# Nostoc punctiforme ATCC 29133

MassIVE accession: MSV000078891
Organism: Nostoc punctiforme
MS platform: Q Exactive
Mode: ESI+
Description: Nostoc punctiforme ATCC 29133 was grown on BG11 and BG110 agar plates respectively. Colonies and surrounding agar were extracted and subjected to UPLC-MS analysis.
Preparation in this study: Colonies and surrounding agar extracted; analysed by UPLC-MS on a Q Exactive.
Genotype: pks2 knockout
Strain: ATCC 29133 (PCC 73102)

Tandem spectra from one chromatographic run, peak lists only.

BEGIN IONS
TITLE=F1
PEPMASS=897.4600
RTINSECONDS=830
69.034 366
70.038 19
86.097 8
87.045 19
155.070 402
156.074 41
173.081 34
184.074 63
195.003 21
241.107 46
242.112 8
259.118 46
339.290 16
383.309 40
533.290 8
897.461 999
END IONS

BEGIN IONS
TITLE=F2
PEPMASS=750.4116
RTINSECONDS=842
577.515 21
750.412 999
END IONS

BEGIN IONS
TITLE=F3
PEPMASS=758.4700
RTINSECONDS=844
87.045 174
89.060 967
105.034 50
105.070 453
121.065 498
131.086 89
133.086 710
147.081 105
149.096 51
165.091 90
177.113 185
184.074 999
195.003 123
269.154 183
270.316 73
298.346 89
383.311 171
397.325 131
END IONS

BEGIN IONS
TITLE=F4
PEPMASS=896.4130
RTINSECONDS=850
69.034 804
70.038 28
87.045 49
89.060 29
92.041 21
155.070 999
156.074 67
173.081 110
184.073 123
191.091 33
195.003 22
241.107 137
259.118 97
277.129 27
345.156 39
383.309 84
384.312 22
397.325 21
END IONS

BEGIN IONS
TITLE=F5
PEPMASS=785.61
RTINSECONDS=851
69.046 124
86.097 37
89.060 37
133.086 30
184.074 999
195.003 46
270.315 43
298.347 23
383.309 414
384.311 97
614.513 49
END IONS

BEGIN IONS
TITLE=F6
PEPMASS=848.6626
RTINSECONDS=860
69.046 29
89.060 42
113.060 23
119.086 27
133.086 34
158.190 28
184.073 144
195.003 75
284.331 67
298.347 999
299.350 184
312.362 45
313.274 37
383.308 66
397.325 62
398.327 29
533.285 29
END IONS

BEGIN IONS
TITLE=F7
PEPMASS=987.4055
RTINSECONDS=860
69.046 106
184.074 78
281.099 157
367.136 213
383.309 88
453.173 280
471.184 133
539.211 305
557.221 170
625.246 267
643.258 188
711.283 170
712.283 68
729.292 139
797.323 127
815.334 106
883.365 89
987.405 999
END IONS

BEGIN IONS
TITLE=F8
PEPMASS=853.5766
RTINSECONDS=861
69.046 269
187.090 24
333.282 30
383.309 999
384.311 224
439.370 33
END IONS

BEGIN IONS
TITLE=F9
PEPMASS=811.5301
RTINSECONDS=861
69.046 22
119.086 27
145.043 23
184.074 131
298.347 52
397.324 999
398.327 226
437.194 20
END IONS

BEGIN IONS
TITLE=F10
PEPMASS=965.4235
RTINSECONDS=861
69.034 999
86.097 35
87.045 38
89.060 33
155.070 875
156.074 31
173.081 85
184.073 151
241.107 95
259.118 72
298.345 135
299.350 38
311.260 87
313.272 26
345.155 24
383.308 215
384.310 78
397.324 28
END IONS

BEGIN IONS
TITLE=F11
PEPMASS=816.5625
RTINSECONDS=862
69.046 37
89.060 50
119.086 40
184.073 214
195.003 34
283.263 694
284.267 93
298.347 244
299.350 36
311.259 33
313.273 87
383.309 54
397.323 36
402.358 999
403.361 190
437.194 129
438.197 40
END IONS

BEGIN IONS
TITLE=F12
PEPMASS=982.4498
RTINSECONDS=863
69.034 821
70.037 23
87.045 47
155.070 999
156.074 51
173.081 101
184.074 21
191.092 24
241.107 153
259.117 88
345.154 55
383.308 36
END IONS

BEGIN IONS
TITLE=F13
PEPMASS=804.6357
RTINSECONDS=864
89.060 37
133.086 28
158.190 23
184.073 157
270.315 46
298.347 999
299.350 189
383.307 36
437.190 29
614.513 40
615.514 27
END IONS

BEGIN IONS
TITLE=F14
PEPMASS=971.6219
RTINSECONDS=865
69.046 999
92.041 155
174.972 65
184.074 276
195.004 59
215.041 61
298.346 147
313.274 145
383.309 380
384.310 73
395.265 556
396.267 73
411.259 130
451.328 201
501.353 313
502.355 61
557.417 252
558.417 58
END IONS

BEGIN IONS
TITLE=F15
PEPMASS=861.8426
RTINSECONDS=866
69.046 37
89.060 25
92.048 22
119.086 35
158.190 26
184.074 163
298.347 999
299.350 158
310.347 26
312.362 75
339.290 25
383.308 40
397.326 35
END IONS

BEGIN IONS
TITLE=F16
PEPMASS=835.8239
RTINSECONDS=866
69.046 26
89.060 36
133.086 33
184.074 141
298.347 999
299.350 209
312.362 25
383.308 39
END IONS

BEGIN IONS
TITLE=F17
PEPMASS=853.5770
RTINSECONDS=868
69.046 257
184.074 68
187.090 21
202.108 41
298.347 91
299.351 21
333.282 31
368.351 31
369.356 27
383.309 999
384.311 220
439.369 29
END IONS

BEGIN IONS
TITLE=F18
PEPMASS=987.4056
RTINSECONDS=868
281.100 163
298.347 77
367.136 218
453.174 245
471.182 90
539.211 307
540.212 66
557.221 160
625.247 258
643.259 141
711.282 180
712.287 66
729.292 114
797.322 119
815.330 77
883.359 96
901.366 67
987.405 999
END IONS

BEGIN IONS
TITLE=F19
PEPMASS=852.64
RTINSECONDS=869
69.046 255
89.060 35
123.117 31
184.074 101
195.003 33
202.108 159
298.347 204
299.352 47
312.362 60
333.282 36
368.353 139
369.357 53
381.292 27
383.309 999
397.324 33
437.394 27
439.370 35
852.627 32
END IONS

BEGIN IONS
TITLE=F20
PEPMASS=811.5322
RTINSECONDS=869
69.046 115
92.048 38
95.086 35
184.074 999
195.003 76
270.316 149
298.347 574
299.350 108
311.259 93
312.362 104
313.274 63
339.289 128
383.308 85
384.311 71
397.325 739
398.328 142
640.527 35
811.529 172
END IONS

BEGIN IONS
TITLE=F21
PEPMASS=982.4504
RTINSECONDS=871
69.034 824
70.038 24
87.045 48
155.070 999
156.074 60
173.081 95
184.073 23
191.091 22
241.107 141
259.118 109
298.346 25
345.153 51
383.310 33
END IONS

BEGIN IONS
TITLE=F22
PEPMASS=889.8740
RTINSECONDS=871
69.046 49
89.060 22
172.206 93
184.074 112
298.347 55
312.363 999
313.366 192
383.309 145
384.312 47
397.326 23
END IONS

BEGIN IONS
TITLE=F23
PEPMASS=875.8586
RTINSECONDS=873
172.206 84
184.074 77
298.347 160
299.350 32
310.347 23
312.363 999
313.366 187
339.290 26
383.309 45
END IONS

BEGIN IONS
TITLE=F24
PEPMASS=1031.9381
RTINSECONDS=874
172.206 111
184.074 46
298.347 165
299.350 29
310.347 27
312.363 999
313.366 164
383.310 43
575.506 44
577.523 29
END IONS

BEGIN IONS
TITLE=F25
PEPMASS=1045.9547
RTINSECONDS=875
172.206 132
184.073 26
298.347 67
312.362 999
313.365 152
383.309 27
END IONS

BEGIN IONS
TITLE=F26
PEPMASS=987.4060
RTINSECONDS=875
281.100 135
298.346 81
367.136 237
383.309 89
385.146 83
453.173 272
471.184 115
539.210 332
557.221 197
625.247 270
643.258 165
711.285 214
729.294 143
797.321 151
815.330 72
883.357 96
901.370 97
987.405 999
END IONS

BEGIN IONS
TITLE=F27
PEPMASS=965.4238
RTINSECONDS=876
69.034 956
87.045 27
92.048 33
155.070 999
156.074 69
173.081 82
184.074 104
241.108 110
259.117 61
298.347 117
299.352 23
311.258 57
312.363 98
332.330 24
383.309 228
384.312 53
END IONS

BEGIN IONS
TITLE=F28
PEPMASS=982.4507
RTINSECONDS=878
69.034 761
87.045 43
155.070 999
156.074 60
173.081 91
184.073 24
241.107 156
259.118 91
298.346 21
345.155 46
383.311 33
END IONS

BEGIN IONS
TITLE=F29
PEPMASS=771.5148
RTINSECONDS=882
72.082 51
89.061 48
95.086 35
184.074 236
195.003 999
196.006 59
197.007 28
270.315 29
298.346 133
299.349 29
312.363 307
313.366 66
332.331 37
383.307 52
576.505 40
577.515 74
578.524 41
END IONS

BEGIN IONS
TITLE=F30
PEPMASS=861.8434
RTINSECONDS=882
69.046 35
89.061 26
109.102 27
133.086 28
158.190 80
184.074 626
195.003 65
284.329 118
298.347 999
299.350 175
311.258 26
312.362 582
313.365 138
332.332 168
333.334 31
339.289 125
383.308 38
397.324 97
END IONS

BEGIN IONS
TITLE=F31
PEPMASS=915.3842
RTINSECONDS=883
69.046 55
89.060 32
95.086 45
172.206 33
184.074 378
298.348 245
312.329 51
312.362 999
313.365 258
332.332 257
339.291 44
383.309 217
384.314 36
397.324 64
423.377 49
471.188 34
715.426 33
915.379 119
END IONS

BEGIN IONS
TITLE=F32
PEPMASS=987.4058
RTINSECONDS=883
184.073 137
281.099 200
298.347 164
312.362 447
332.332 79
367.137 263
453.173 275
471.184 129
539.209 293
557.222 164
625.246 291
643.258 199
711.282 218
729.295 112
797.319 167
883.360 103
901.371 95
987.405 999
END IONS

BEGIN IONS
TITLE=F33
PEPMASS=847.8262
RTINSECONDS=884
89.060 50
133.086 29
172.206 37
184.074 175
195.003 55
298.347 91
312.362 999
313.274 33
313.366 155
332.332 94
383.311 25
397.326 78
398.327 27
533.284 40
END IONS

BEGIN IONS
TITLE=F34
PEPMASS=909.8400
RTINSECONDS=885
69.034 126
89.060 37
155.070 124
184.074 239
298.347 98
312.363 999
313.366 245
332.331 727
333.334 139
339.289 39
383.308 78
384.312 42
397.326 42
END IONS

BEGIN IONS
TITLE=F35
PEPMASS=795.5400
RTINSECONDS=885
172.206 22
184.073 154
298.347 114
312.362 999
313.273 20
313.366 160
332.332 34
339.290 38
605.543 28
795.545 104
END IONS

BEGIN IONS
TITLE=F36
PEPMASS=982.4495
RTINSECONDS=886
69.034 770
87.045 38
155.070 999
156.074 57
173.081 86
184.074 26
191.092 23
241.107 129
259.118 99
277.129 21
298.347 21
312.363 95
313.366 22
332.331 38
345.156 49
END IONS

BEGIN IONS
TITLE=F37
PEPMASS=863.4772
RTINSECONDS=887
89.061 35
92.048 41
95.086 22
133.086 18
172.206 24
184.074 405
195.003 28
284.331 64
298.347 261
299.351 80
312.362 679
313.274 26
313.366 128
328.359 22
332.332 147
333.333 19
397.324 28
863.476 999
END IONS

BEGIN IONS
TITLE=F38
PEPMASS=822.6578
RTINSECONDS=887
172.206 21
184.074 115
298.348 61
312.363 999
313.366 181
328.359 39
END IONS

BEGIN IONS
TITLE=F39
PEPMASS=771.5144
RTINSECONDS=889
72.081 73
86.097 24
89.060 24
92.049 27
95.086 20
133.086 39
184.074 230
195.003 999
196.007 67
298.348 90
312.362 932
313.366 220
332.332 46
577.516 72
END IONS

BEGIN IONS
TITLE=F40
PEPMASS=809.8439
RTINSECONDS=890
184.074 148
298.347 93
299.351 25
312.362 999
313.366 193
328.357 21
332.332 35
339.290 30
END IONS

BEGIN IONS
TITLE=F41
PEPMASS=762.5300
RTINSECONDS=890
81.071 26
86.097 30
89.061 34
95.086 31
109.102 22
133.086 25
184.074 999
185.077 136
186.078 27
298.346 40
312.362 560
313.366 125
339.290 21
573.489 93
574.495 31
591.536 47
762.525 46
END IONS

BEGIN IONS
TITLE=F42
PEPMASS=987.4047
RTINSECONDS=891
184.074 160
281.100 210
298.347 113
312.362 999
313.366 172
332.331 140
367.138 225
453.174 224
471.184 130
539.211 310
557.220 211
625.246 218
643.259 142
711.284 250
729.295 137
797.317 140
883.354 111
987.400 950
END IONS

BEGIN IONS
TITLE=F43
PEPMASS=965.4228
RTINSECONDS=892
69.034 884
70.038 21
87.044 45
92.048 35
155.070 999
156.074 26
173.081 59
184.074 119
241.108 106
259.117 55
298.346 28
312.362 649
313.366 150
314.369 26
332.333 97
341.306 21
383.309 53
END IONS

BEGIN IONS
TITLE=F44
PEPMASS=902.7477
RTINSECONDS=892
95.086 57
184.073 217
266.283 91
284.295 270
294.317 65
298.347 64
312.326 128
312.362 999
313.366 251
324.362 94
326.378 78
332.331 206
333.335 59
383.309 65
768.759 58
786.769 423
787.773 231
804.778 66
END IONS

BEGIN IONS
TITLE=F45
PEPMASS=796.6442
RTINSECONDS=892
172.206 26
184.073 91
195.003 43
298.348 28
312.362 999
313.366 282
314.369 24
332.332 26
END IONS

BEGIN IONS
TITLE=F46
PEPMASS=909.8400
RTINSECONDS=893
69.034 49
155.070 72
172.206 29
184.074 142
298.346 34
312.362 999
313.366 201
332.331 626
333.334 119
383.309 45
END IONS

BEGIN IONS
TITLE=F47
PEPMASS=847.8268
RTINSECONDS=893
89.061 33
172.206 35
184.074 133
195.003 46
298.346 49
312.362 999
313.366 146
328.356 23
332.331 62
397.326 46
533.285 23
END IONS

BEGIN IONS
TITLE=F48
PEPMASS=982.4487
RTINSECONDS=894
69.034 835
70.038 20
87.045 39
155.070 999
156.074 58
173.081 81
184.074 45
241.107 140
259.118 89
298.347 40
312.363 263
313.366 90
332.331 50
345.155 35
END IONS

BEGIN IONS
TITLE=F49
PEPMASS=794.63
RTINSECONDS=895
172.206 25
184.074 95
298.346 51
312.362 999
313.366 155
339.291 31
604.540 44
605.543 24
END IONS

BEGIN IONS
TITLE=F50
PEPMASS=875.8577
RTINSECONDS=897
92.048 30
184.074 145
298.347 556
299.350 95
312.363 999
313.366 204
332.332 52
383.310 41
END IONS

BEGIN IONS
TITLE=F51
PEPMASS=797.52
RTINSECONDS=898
184.074 125
195.003 96
298.347 120
312.363 999
313.366 360
314.369 37
328.358 33
332.331 42
797.526 145
END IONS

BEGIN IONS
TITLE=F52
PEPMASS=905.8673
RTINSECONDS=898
69.046 34
172.206 30
184.074 239
188.201 78
298.347 124
312.362 999
313.366 237
326.378 30
328.358 372
329.361 49
332.331 101
383.312 34
END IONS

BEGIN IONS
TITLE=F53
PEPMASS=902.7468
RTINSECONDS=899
172.206 43
184.073 186
266.284 96
284.295 219
294.315 52
298.347 171
299.351 55
302.306 59
312.326 90
312.362 999
313.365 185
324.362 80
326.377 84
332.331 133
768.759 65
786.769 369
787.774 239
804.778 52
END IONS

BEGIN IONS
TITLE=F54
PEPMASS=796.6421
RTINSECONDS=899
172.206 20
184.074 82
195.003 39
298.347 61
299.351 21
312.363 999
313.366 300
314.369 23
328.358 26
END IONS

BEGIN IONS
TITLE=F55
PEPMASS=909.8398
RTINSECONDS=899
184.074 176
298.346 114
312.363 999
313.366 200
332.331 627
333.335 131
END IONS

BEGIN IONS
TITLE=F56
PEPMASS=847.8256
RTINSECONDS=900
89.060 20
172.206 20
184.074 122
195.003 31
298.347 101
312.363 999
313.366 150
328.358 24
332.331 55
397.325 38
END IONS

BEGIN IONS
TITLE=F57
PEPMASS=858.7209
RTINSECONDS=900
92.048 102
184.074 471
266.285 102
284.295 431
298.346 308
299.352 56
302.306 184
303.308 49
312.327 108
312.362 999
313.365 233
328.360 50
330.336 101
332.331 273
339.291 133
742.744 298
743.741 182
760.750 96
END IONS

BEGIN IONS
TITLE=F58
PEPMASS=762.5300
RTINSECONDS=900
86.097 25
89.060 27
92.042 22
97.102 21
109.101 24
135.117 21
184.074 999
185.077 183
186.078 30
298.347 93
299.351 29
312.363 669
313.366 147
328.358 23
573.488 92
574.492 31
591.536 54
762.521 52
END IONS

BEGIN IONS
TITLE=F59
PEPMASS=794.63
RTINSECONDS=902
184.074 94
298.347 109
299.351 31
312.363 999
313.366 163
328.357 21
339.288 26
604.537 48
END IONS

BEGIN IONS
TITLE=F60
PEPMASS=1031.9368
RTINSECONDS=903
184.074 66
298.347 655
299.350 100
312.362 999
313.366 186
332.332 33
575.504 40
577.521 39
END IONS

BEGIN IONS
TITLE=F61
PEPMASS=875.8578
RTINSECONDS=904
92.041 26
184.074 81
298.347 999
299.350 175
312.363 644
313.366 149
332.331 26
383.309 20
END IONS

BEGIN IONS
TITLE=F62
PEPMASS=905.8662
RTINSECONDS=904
172.206 35
184.074 228
188.201 61
298.347 172
299.349 36
312.362 999
313.366 195
326.379 42
328.358 366
329.360 46
332.331 59
383.308 32
END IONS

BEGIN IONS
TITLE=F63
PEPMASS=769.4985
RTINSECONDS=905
72.082 39
95.086 41
184.074 252
195.003 999
196.007 36
298.347 203
299.350 51
312.362 915
313.366 229
314.371 35
328.357 98
329.362 83
332.331 22
575.499 92
576.508 35
579.527 96
580.528 37
597.483 47
END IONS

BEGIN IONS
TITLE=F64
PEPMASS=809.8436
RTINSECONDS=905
92.041 27
172.206 22
184.073 143
298.347 239
299.351 46
312.362 999
313.366 197
328.356 49
329.361 26
339.289 30
END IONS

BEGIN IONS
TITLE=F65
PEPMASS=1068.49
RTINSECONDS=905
87.045 54
155.070 999
156.074 56
173.081 100
241.108 120
259.117 88
298.347 115
312.363 212
313.366 47
332.331 84
333.334 52
345.155 44
END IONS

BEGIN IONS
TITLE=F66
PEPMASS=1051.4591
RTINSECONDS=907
87.045 47
92.049 40
155.070 999
156.074 56
173.081 75
184.073 62
241.108 92
259.118 80
298.347 170
299.350 27
312.362 553
313.366 189
314.369 60
332.331 133
345.152 39
577.518 23
END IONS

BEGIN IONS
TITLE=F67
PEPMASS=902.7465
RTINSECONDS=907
184.073 199
266.284 121
284.295 213
294.316 76
298.347 314
299.352 106
302.306 71
312.326 123
312.362 999
313.366 227
324.363 67
326.378 126
332.331 117
768.759 77
769.765 59
786.769 433
787.773 250
804.783 57
END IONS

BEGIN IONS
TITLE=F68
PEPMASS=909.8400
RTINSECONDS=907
92.048 29
184.074 164
298.347 142
299.351 31
312.363 999
313.366 188
332.331 691
333.335 122
383.310 32
END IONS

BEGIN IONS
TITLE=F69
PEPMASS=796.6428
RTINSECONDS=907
184.073 76
195.003 47
298.347 103
299.351 26
312.363 999
313.366 292
314.370 26
328.357 22
332.332 21
END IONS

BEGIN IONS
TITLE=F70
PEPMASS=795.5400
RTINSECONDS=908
184.074 81
298.347 127
299.350 26
312.362 999
313.366 162
795.542 88
END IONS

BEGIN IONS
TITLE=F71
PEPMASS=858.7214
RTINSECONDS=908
60.045 57
184.074 662
266.285 66
284.295 562
298.347 485
299.350 160
302.305 259
312.326 194
312.362 999
313.366 290
330.336 48
332.331 233
333.334 60
339.289 70
421.358 47
742.743 396
743.749 208
760.750 48
END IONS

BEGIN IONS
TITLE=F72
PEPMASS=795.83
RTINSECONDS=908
184.074 68
298.347 110
312.362 999
313.366 157
END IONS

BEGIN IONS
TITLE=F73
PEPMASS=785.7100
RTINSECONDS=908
86.097 21
184.073 999
195.002 43
298.347 208
299.350 39
312.362 349
313.366 80
328.358 22
360.362 330
361.366 73
383.310 58
614.511 27
END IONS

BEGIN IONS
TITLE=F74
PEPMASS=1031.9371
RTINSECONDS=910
92.041 38
184.073 65
298.347 999
299.350 162
312.362 808
313.366 171
332.329 35
575.503 31
577.518 49
END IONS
